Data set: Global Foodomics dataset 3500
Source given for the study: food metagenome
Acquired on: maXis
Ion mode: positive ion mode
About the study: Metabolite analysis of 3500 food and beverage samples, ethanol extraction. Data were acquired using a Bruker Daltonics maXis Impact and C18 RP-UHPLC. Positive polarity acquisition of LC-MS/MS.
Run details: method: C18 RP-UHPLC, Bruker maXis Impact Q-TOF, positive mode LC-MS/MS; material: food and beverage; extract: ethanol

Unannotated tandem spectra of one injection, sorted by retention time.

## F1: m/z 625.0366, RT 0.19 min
strong (>30%): 622.0289
medium (5-30%): 540.0060 623.0317
weak (<5%): 477.9894 558.0164

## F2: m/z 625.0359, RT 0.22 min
strong (>30%): 622.0289
medium (5-30%): 540.0049 623.0320
weak (<5%): 477.9880 558.0169

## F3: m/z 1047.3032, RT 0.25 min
strong (>30%): 365.1046 705.1855
medium (5-30%): 543.1325 706.1884 707.1855
weak (<5%): 163.0594 265.0849 366.1067 381.0811 708.1891

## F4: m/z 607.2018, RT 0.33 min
strong (>30%): 119.0154 136.0418 265.0835
medium (5-30%): 130.0491 202.0513 248.0597 266.0859 267.0801
weak (<5%): 120.0181

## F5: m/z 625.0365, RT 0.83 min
strong (>30%): 622.0287
medium (5-30%): 540.0059 623.0320
weak (<5%): 477.9889 558.0164

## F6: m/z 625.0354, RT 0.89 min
strong (>30%): 622.0289
medium (5-30%): 540.0058 623.0319
weak (<5%): 477.9889 558.0162

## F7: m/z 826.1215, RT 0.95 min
strong (>30%): 622.0297
medium (5-30%): 188.0698 205.0970 209.0780 623.0313
weak (<5%): 189.0739 206.1002

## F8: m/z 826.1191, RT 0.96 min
strong (>30%): 188.0697 622.0275
medium (5-30%): 189.0723 205.0965 623.0312
weak (<5%): 146.0604 206.0977 209.0774

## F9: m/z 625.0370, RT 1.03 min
strong (>30%): 622.0293
medium (5-30%): 540.0062 623.0323
weak (<5%): 477.9901 558.0167

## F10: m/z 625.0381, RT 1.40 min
strong (>30%): 622.0287
medium (5-30%): 540.0065 623.0319
weak (<5%): 477.9893 558.0161

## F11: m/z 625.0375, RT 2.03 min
strong (>30%): 622.0289
medium (5-30%): 540.0061 623.0318
weak (<5%): 477.9887 558.0178

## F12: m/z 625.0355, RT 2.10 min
strong (>30%): 622.0289
medium (5-30%): 540.0056 623.0315
weak (<5%): 477.9890 558.0159

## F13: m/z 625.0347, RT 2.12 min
strong (>30%): 622.0286
medium (5-30%): 540.0056 623.0318
weak (<5%): 393.9701 477.9894 558.0180

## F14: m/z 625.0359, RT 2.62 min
strong (>30%): 622.0289
medium (5-30%): 540.0059 623.0320
weak (<5%): 477.9896 558.0165

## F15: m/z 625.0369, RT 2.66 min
strong (>30%): 622.0285
medium (5-30%): 540.0062 623.0316
weak (<5%): 477.9893 558.0161

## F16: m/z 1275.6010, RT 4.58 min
strong (>30%): 1275.6031
weak (<5%): 127.0395 133.0495 145.0490 163.0587 203.1798 295.1006 315.2666 348.0978 423.3662 424.3801 441.3711 523.1289 524.1380 599.3943 775.4721 998.4692 1273.5597

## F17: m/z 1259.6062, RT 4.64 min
strong (>30%): 1259.6079
medium (5-30%): 507.1404
weak (<5%): 163.0589 223.0943 423.3592 424.3731 425.3645 508.1347 775.4584

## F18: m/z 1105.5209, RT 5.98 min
strong (>30%): 1105.5222
medium (5-30%): 163.0594 423.3661 523.1283
weak (<5%): 151.0756 269.1280 298.1825 309.1349 347.0949 422.3486 424.3673 439.3696 453.2489 524.1373 600.4040

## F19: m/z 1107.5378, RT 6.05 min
strong (>30%): 1107.5388
medium (5-30%): 523.1277
weak (<5%): 97.0280 127.0393 145.0469 183.1469 251.1252 347.0948 423.3649 461.1273 490.2306 490.7264 524.1270 525.1328 557.1058 622.0220 979.4650 980.4531 1105.5283

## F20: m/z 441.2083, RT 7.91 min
strong (>30%): 98.9832 155.0094 183.0415 313.2729
medium (5-30%): 95.0834 111.1141 113.0597 119.0861 123.0412 127.0164 137.0557 179.0704 193.0814 195.0614 197.0792 201.0521 209.0786 223.0960 237.1065 251.1273 253.1040 257.2498 267.1198 279.1183 295.1504 314.2775 315.2781 439.2647

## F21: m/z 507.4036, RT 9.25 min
strong (>30%): 507.4021
medium (5-30%): 81.0694 93.0693 97.0634 107.0851 109.0633 109.1003 113.0574 123.0381 123.0798 123.1167 133.1024 135.1166 137.1309 149.0943 149.1319 193.0835 195.1369 197.0757 205.0837 209.0779 223.0926 249.1129 263.1234 267.1211 279.1169 505.3479 505.3980

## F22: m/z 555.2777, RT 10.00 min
strong (>30%): 123.0410 179.0673 181.0815 193.0836 195.1000 197.0772 209.0776 223.0917 237.1073 251.1235 253.1042 267.1205 295.1136 295.1509 311.1462
medium (5-30%): 125.0197 137.0576 179.1017 207.0969 221.1144 239.0871 255.1180 265.1057 271.1158 279.1217 281.1354 283.1144 553.2866

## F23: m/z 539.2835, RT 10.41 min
strong (>30%): 123.0410 181.0840 195.1000 209.0781 223.0922 237.1095 282.2795 283.2821 295.1170 295.1492
medium (5-30%): 97.0654 109.1017 135.0791 137.0571 179.0671 179.1024 193.0840 221.1143 235.1311 251.1216 267.1202 279.1191 281.2922 293.1360 299.3071 311.1466 537.2581 539.2774

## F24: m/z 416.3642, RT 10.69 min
strong (>30%): 151.0745
medium (5-30%): 123.0794 150.0669 152.0798 177.0901 191.1060 416.3642
weak (<5%): 164.0821 205.1201

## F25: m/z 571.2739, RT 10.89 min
strong (>30%): 123.0412 181.0819 195.0984 197.0779 209.0781 237.1086 311.1459 329.1561
medium (5-30%): 113.0604 123.0786 137.0567 139.0741 179.0675 179.1037 193.0850 211.0920 223.0936 251.1232 253.1047 255.1215 267.1206 295.1480 297.1288 309.1282 323.1469 341.1555 569.2900 571.2806

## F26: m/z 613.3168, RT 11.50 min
strong (>30%): 97.0645 99.0432 109.0626 123.0410 123.0798 137.0566 169.0830 179.0679 181.0823 193.0822 195.0983 197.0779 209.0784 221.1146 237.1087 253.1056 255.1211 293.1361 295.1476 307.1519 309.1301 311.1467 323.1481 329.1579 341.1568 367.1727 613.3104
medium (5-30%): 295.1159

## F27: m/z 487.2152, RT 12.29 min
strong (>30%): 123.0414 193.0825 197.0779 209.0779
medium (5-30%): 123.0798 124.0447 137.0575 179.0676 181.0803 183.0635 195.0982 210.0825 221.1150 223.0940 235.1294 237.1088 253.1017 253.1365 255.1237 265.1081 267.1177 269.1345 283.1164 295.1488 297.1292 357.1483 431.3468 485.2455

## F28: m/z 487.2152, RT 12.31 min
strong (>30%): 123.0419 137.0585 197.0790 209.0782 211.0924 223.0927 283.1170
medium (5-30%): 121.0620 125.0207 163.0712 165.0528 177.0875 179.0670 179.1037 181.0824 191.0660 193.0841 195.0962 207.0970 210.0796 237.1087 251.1237 253.1054 255.1216 267.1189 281.1310 297.1329 485.2419

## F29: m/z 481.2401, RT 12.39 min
strong (>30%): 123.0411 163.0724 179.0667 181.0822 193.0830 195.0984 209.0772 223.0945 235.1286 237.1078 251.1258 277.1370 293.1355 295.1507 351.1794 481.2445
medium (5-30%): 165.0516 177.0882 179.1049 197.0767 205.0833 207.0979 221.1150 239.0858 249.1069 251.0880 279.1206 479.2606

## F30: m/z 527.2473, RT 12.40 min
strong (>30%): 123.0411 137.0571 181.0840 197.0778 209.0780 223.0928 237.1089 267.1191 295.1549
medium (5-30%): 121.0628 163.0731 179.0676 193.0821 195.0992 207.0984 221.1129 235.1299 239.0874 249.1104 251.1261 253.1025 265.1032 279.1212 283.1172 295.1136 337.1602 397.1872 525.2636

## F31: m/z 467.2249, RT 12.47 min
strong (>30%): 123.0412 137.0568 179.0673 181.0826 193.0829 209.0787 223.0933 235.1300 237.1083 251.1227 277.1407 465.2375
medium (5-30%): 121.0610 163.0715 191.0677 195.0989 197.0785 221.1144 235.0923 253.1003 255.1209 267.1197 279.1212 281.1360 283.1151 293.1370 295.1477 467.2234

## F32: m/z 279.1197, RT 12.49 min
strong (>30%): 221.1135 277.1772 279.1199
medium (5-30%): 123.0411 137.0577 173.0961 191.0664 191.1006 193.0825 201.0397 207.0636 223.0945 223.1276 231.0968 233.1144 277.0997 277.1429

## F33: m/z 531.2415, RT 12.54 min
strong (>30%): 123.0410 137.0569 179.0660 181.0830 193.0823 195.0980 197.0776 209.0788 211.0953 223.0939 237.1099 251.1248 253.1026 255.1197 267.1186 271.1145 329.1563 529.4240
medium (5-30%): 121.0603 139.0730 153.0504 207.0966 269.1327 279.1179 283.1143 325.1605 529.2655 529.3629

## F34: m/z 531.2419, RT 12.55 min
strong (>30%): 123.0410 137.0566 181.0835 197.0786 209.0767 237.1082 329.1580
medium (5-30%): 165.0501 179.0642 193.0838 195.0984 211.0933 223.0933 251.0884 251.1227 253.1048 255.1209 267.1213 269.1348 271.1138 279.1208 283.1132 311.1480 325.1627 529.2622 529.3455 529.3831 529.4458

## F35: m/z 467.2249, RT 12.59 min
strong (>30%): 123.0414 137.0578 179.0669 181.0823 197.0766 209.0776 221.1134 223.0940 237.1082 251.0892 465.2369
medium (5-30%): 121.0626 163.0729 165.0510 193.0822 195.0978 205.0831 235.1299 251.1246 265.1070 277.1405 279.1193 291.1556 293.1346 295.1507 307.1505 335.1828 465.2789

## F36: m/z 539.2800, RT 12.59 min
strong (>30%): 123.0410 179.0687 181.0820 193.0822 195.0973 209.0768 237.1088 251.1241 293.1342 295.1177 295.1490 539.2827
medium (5-30%): 121.0623 137.0560 177.0871 197.0778 221.1145 223.0937 235.0939 265.1050 279.1170 279.1558 281.1342 282.2762 283.1143 291.1562 293.1711 537.2565

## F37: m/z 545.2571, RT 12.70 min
strong (>30%): 123.0410 137.0569 179.0670 181.0811 197.0778 209.0770 267.1196 283.1153
medium (5-30%): 179.1035 193.0808 195.0986 211.0910 223.0933 235.1285 237.1095 251.1262 253.1057 255.1226 265.1070 271.1137 295.1542 311.1460 323.1495 339.1750 543.2748 543.3997 543.4403 545.2583

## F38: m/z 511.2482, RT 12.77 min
strong (>30%): 123.0409 137.0560 181.0838 193.0832 209.0773 223.0925 237.1085 251.1236 267.1187
medium (5-30%): 121.0624 165.0514 177.0904 179.0678 179.1028 191.0682 195.0961 197.0775 235.1320 251.0901 253.1021 255.1214 265.1031 279.1152 281.1352 283.1154 295.1507 323.1477 509.2421

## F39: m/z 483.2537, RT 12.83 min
strong (>30%): 123.0412 179.0667 181.0825 193.0821 195.0979 197.0767 209.0775 221.1129 223.0933 237.1090 251.1237 295.1504
medium (5-30%): 121.0614 137.0562 153.0513 177.0869 207.0989 235.1260 249.1059 251.0906 253.1019 265.1032 267.1177 293.1379 295.1143 297.1307 481.2394 481.2749

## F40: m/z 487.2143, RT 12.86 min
strong (>30%): 123.0399 137.0565 197.0776 209.0781 223.0939
medium (5-30%): 165.0500 177.0873 179.0655 179.1039 181.0826 183.0627 193.0836 195.0976 211.0946 237.1080 239.0884 251.1254 253.1037 255.1202 267.1189 279.1218 281.1337 283.1134 297.1302 309.1306 485.2766 485.3426 485.3947

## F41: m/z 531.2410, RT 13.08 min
strong (>30%): 123.0413 137.0567 179.0678 181.0823 195.0981 197.0773 209.0785 211.0934 251.1255 267.1198
medium (5-30%): 97.0660 165.0505 191.0668 193.0824 223.0916 237.1082 253.1031 253.1398 255.1204 271.1163 279.1169 283.1137 311.1501 325.1605 529.2641 529.3704 529.4207 529.4574
